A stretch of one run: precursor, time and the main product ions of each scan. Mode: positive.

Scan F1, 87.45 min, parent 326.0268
265.980/100.00
266.985/49.98
308.215/30.52
309.180/11.42
307.279/9.22
265.242/9.15
268.179/7.24
151.019/6.28
298.097/4.78
290.182/4.14

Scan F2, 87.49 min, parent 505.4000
487.540/100.00
488.461/66.41
497.092/29.64
447.393/23.33
486.828/18.25
419.879/16.26
445.340/15.23
179.048/15.15
475.352/14.51
417.403/11.41
463.335/11.25
469.505/11.01
462.483/10.21
421.191/10.03

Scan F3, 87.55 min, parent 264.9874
222.977/100.00
264.987/74.90
223.978/71.39
224.979/28.52
221.993/8.75

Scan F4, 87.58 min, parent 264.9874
247.205/100.00
133.115/75.20
132.036/56.69
248.183/15.77
246.285/14.77
205.002/13.90
134.010/11.78
229.211/10.40
219.133/8.67
177.127/8.44
223.128/8.04
204.169/7.21
181.095/6.91
146.107/6.67

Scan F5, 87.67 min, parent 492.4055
474.549/100.00
447.488/77.29
475.540/67.33
434.316/39.94
433.404/36.79
270.266/29.61
432.340/28.47
411.351/24.30
456.885/21.91
483.993/16.85
361.192/13.87
320.203/12.89
325.363/12.15
408.030/11.80

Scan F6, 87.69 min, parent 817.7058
184.005/100.00
799.848/32.18
185.008/20.51
758.730/9.57
186.025/9.50
757.832/6.60
759.731/4.12

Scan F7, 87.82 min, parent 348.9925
331.236/100.00
289.166/25.24
332.242/19.21
206.766/18.26
330.322/15.90
185.230/15.36
305.280/13.92
307.075/12.90
259.303/11.95
243.188/9.09
269.056/8.71
301.284/7.91
273.190/7.89
163.156/7.36

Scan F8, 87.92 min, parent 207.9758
207.976/100.00
166.086/2.10
190.159/2.04
190.121/1.50
120.982/0.98
198.995/0.95
151.198/0.95
166.161/0.87
126.974/0.84
97.006/0.82
124.041/0.76

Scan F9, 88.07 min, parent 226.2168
166.130/100.00
208.194/99.27
167.098/43.26
209.133/39.99
86.072/37.74
181.041/27.08
141.089/20.25
184.964/14.56
100.084/13.64
184.141/12.66
191.246/11.06
180.177/10.94
190.103/9.85
152.201/9.13

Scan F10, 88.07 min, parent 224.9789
224.979/100.00
166.957/13.49
179.027/4.27
138.000/2.54
162.001/1.40
183.113/1.22
196.966/1.16
164.922/0.95
197.037/0.90
184.968/0.83

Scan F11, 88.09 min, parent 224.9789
207.070/100.00
179.024/98.73
183.064/47.00
165.144/18.41
151.085/13.73
197.147/13.32
184.002/6.68
182.011/5.90
181.086/5.46
189.108/5.03
164.201/4.40

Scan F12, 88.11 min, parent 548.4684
475.464/100.00
531.554/87.60
530.558/60.30
539.855/46.70
489.427/36.57
488.315/29.13
490.480/27.27
540.506/23.80
418.382/14.67
306.280/13.85
305.333/13.32
460.444/12.23
513.539/11.09
443.155/10.91

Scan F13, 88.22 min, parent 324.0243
264.088/100.00
306.263/86.82
265.050/70.85
305.290/49.41
266.239/24.55
307.241/21.59
180.119/18.13
263.173/14.10
177.990/11.65
282.205/11.08
210.214/10.10
178.995/9.99
289.301/9.08
278.239/8.91

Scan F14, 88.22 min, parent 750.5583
184.073/100.00
185.077/28.52
626.581/14.17
186.078/9.14
597.233/7.11
722.008/7.07
459.364/6.84
551.729/6.43
586.098/6.19
672.174/6.06
525.664/5.81
503.491/5.26
362.970/5.18
378.855/4.79

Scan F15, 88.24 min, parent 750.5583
626.649/100.00
732.909/71.24
184.027/42.63
390.286/31.15
690.569/22.25
733.866/17.82
364.331/17.76
663.616/17.27
185.094/15.10
361.303/13.96
627.581/11.96
473.423/11.02
445.685/10.99
692.708/10.41

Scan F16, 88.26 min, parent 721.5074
704.707/100.00
184.042/96.90
661.504/82.02
636.537/76.47
703.847/47.48
595.497/39.65
606.523/35.97
705.738/34.96
637.284/33.70
597.733/32.56
525.341/28.62
351.246/28.22
487.328/26.94
702.756/22.95

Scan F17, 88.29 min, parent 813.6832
183.975/100.00
795.840/29.81
754.480/17.69
755.803/10.81
753.323/8.68
756.713/6.96
728.624/6.51
796.640/6.20
794.932/4.27

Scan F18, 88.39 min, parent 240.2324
181.031/100.00
181.934/68.26
222.107/40.72
180.053/34.13
223.189/21.85
198.152/13.22
196.058/7.67
195.179/6.35
86.095/6.24
178.083/5.46
170.077/4.49

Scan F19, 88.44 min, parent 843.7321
183.956/100.00
825.783/37.28
785.685/12.41
784.525/8.08
783.460/8.03
613.382/4.69

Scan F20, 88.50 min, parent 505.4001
487.549/100.00
496.788/56.21
445.401/49.89
447.472/26.06
408.467/17.64
488.455/17.35
469.307/17.21
343.197/15.36
431.442/14.51
460.210/12.23
461.288/11.01
419.371/10.98
437.071/10.44
377.215/9.59

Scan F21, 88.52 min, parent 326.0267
265.989/100.00
266.996/33.08
308.221/31.57
309.257/9.03
307.234/8.15
268.049/6.11
132.136/4.67
298.317/4.67
291.297/4.39

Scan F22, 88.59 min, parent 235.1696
118.059/100.00
217.218/13.06
179.075/11.63
192.963/7.56
177.096/5.79
218.188/5.56

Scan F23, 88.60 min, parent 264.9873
222.977/100.00
223.978/69.24
264.987/68.02
224.979/28.74
221.993/7.65

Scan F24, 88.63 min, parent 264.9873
247.256/100.00
133.111/70.31
132.079/47.51
134.173/23.01
204.981/19.32
206.998/11.30
149.050/9.47
135.042/8.54
219.192/8.40
191.173/7.52
223.188/7.28
179.084/6.64
221.202/6.57
209.123/6.44

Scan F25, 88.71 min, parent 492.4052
447.397/100.00
475.392/77.18
474.411/61.63
484.028/46.61
434.325/28.48
432.320/23.12
456.667/18.12
407.152/17.24
325.300/14.63
405.341/14.27
433.218/12.43
417.202/11.81
450.416/11.62
418.156/10.59

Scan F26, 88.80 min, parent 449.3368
149.023/100.00
150.027/92.10
132.936/64.26
117.054/63.43
215.069/56.75
138.918/50.05
99.038/39.91

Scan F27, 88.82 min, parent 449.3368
431.336/100.00
141.118/53.12
291.019/40.67
290.020/40.06
389.332/39.04
142.107/30.37
391.261/24.08
288.982/21.51
390.143/18.88
413.384/13.21
309.219/13.04
432.365/12.48
85.066/11.87
100.111/11.50

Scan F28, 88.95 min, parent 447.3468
289.149/100.00
141.080/69.38
307.212/30.69
85.057/25.44
99.061/16.55
148.971/6.20
287.880/5.09
431.009/4.94

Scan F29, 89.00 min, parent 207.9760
207.976/100.00
166.087/1.82
190.158/1.63
190.122/1.41
166.158/0.95
101.886/0.84
108.081/0.81
184.875/0.76

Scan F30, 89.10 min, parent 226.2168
166.089/100.00
208.100/70.17
86.045/25.85
184.974/20.64
167.139/18.40
181.106/13.26
154.073/12.42
209.066/10.05
155.098/10.00
140.176/9.91
184.175/8.25
123.050/7.42
169.201/7.04
180.010/6.49

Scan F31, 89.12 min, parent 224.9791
224.979/100.00
166.957/14.17
179.027/3.37
138.000/2.65
183.113/1.39
162.000/1.24
196.966/1.15
164.923/0.86
184.968/0.85
166.980/0.61

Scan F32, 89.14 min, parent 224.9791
207.057/100.00
179.084/77.25
165.082/24.82
183.965/23.88
183.085/18.09
180.055/8.84
207.920/7.16
167.126/5.98
166.099/5.42
140.004/4.96
151.099/4.73
202.065/4.64
197.098/4.43
123.029/4.26

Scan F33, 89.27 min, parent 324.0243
264.060/100.00
306.207/98.14
265.060/76.56
305.351/36.25
266.099/27.73
307.166/18.55
263.165/18.38
180.105/18.18
296.278/11.11
268.279/10.26
179.081/9.17
282.263/8.92
292.229/8.83
267.307/8.45

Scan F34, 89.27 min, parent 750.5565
184.073/100.00
185.078/22.31
626.593/15.43
186.079/11.24
207.961/7.04
215.010/6.38
655.214/6.13
557.676/6.12
177.218/5.25

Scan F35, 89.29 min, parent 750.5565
626.763/100.00
732.671/58.40
183.973/52.83
390.379/40.38
733.707/21.66
361.412/21.47
690.367/16.85
665.443/16.31
185.151/14.89
666.543/12.77
627.699/11.13
364.360/11.03
603.578/10.66
387.393/10.39

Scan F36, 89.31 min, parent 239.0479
178.982/100.00
221.198/35.23
133.076/22.11
197.092/16.96
177.136/9.51
222.258/8.47
181.105/7.82
139.062/4.95
151.001/4.70
89.108/4.25

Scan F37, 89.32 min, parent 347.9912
304.948/100.00
130.150/97.87
121.860/94.86
316.733/91.46
265.943/86.96
288.111/82.53
137.159/81.74

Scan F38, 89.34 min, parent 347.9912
330.204/100.00
306.215/40.94
168.139/36.21
245.086/35.21
288.164/31.37
289.298/24.67
302.320/24.19
308.014/23.99
226.095/22.31
266.120/21.77
329.196/20.56
292.243/20.01
197.177/19.18
286.266/18.30

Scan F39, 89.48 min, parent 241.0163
181.932/100.00
180.954/89.75
223.146/64.45
182.918/13.26
199.175/11.05
180.053/8.58
224.132/6.85

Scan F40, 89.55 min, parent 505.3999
487.526/100.00
497.100/46.95
447.302/41.53
445.425/39.26
488.481/29.71
419.917/26.54
489.559/20.02
417.489/15.55
446.321/14.17
423.103/13.39
443.725/12.65
462.825/10.60
407.329/9.74
460.436/9.24

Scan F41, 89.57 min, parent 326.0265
265.985/100.00
308.189/39.48
266.978/35.91
309.220/11.86
307.205/9.44
269.213/5.24
208.145/5.13
238.051/4.72

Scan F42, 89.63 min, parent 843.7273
183.996/100.00
825.729/42.43
785.670/11.01
783.750/8.95
758.480/6.81
784.708/6.45
691.423/4.67
826.732/4.07

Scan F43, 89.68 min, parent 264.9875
222.977/100.00
264.987/70.85
223.978/69.63
224.979/27.78
221.993/8.81

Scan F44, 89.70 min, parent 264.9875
132.107/100.00
133.052/99.95
247.127/83.01
205.019/19.07
229.194/15.73
207.164/15.32
237.172/13.68
134.046/13.59
137.157/10.02
181.095/7.04
123.122/6.73
163.151/5.67
111.150/4.97
248.199/4.82

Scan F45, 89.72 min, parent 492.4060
474.515/100.00
447.335/46.90
432.414/30.20
475.389/24.98
484.120/16.76
434.368/16.41
407.165/14.54
270.300/11.74
435.299/6.02
462.381/5.72
456.436/5.23
411.488/5.11
459.239/4.88
372.293/4.82

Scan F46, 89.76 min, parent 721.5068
703.625/100.00
661.535/72.06
184.048/58.56
597.673/38.84
637.397/37.70
636.409/35.23
575.627/33.26
704.890/31.52
662.447/31.38
663.407/30.88
514.147/29.91
633.437/29.04
504.760/23.53
678.559/22.79

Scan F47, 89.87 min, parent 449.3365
431.408/100.00
141.109/61.08
391.215/57.18
291.155/54.25
290.122/49.76
142.163/46.09
309.266/37.11
432.320/31.76
289.164/31.25
389.246/28.56
433.174/17.04
308.221/15.15
365.330/13.70
413.396/13.35

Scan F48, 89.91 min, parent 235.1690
118.025/100.00
217.171/18.04
193.035/14.47
218.085/7.71
179.085/7.10
175.188/5.44

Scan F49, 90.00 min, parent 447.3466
289.100/100.00
141.060/77.29
307.154/33.52
99.029/19.57
85.017/17.22
148.971/5.32

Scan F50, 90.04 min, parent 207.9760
207.976/100.00
166.087/2.69
190.159/1.99
190.122/1.25
162.128/1.17
178.917/0.91
151.148/0.90
105.035/0.83

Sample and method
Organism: Homo sapiens
Instrument: LTQ Orbitrap Velos
Material: primary lung fibroblasts
Treatment: icMERS-CoV infection
Method: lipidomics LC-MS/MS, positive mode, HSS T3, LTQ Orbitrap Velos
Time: 12 h
Project: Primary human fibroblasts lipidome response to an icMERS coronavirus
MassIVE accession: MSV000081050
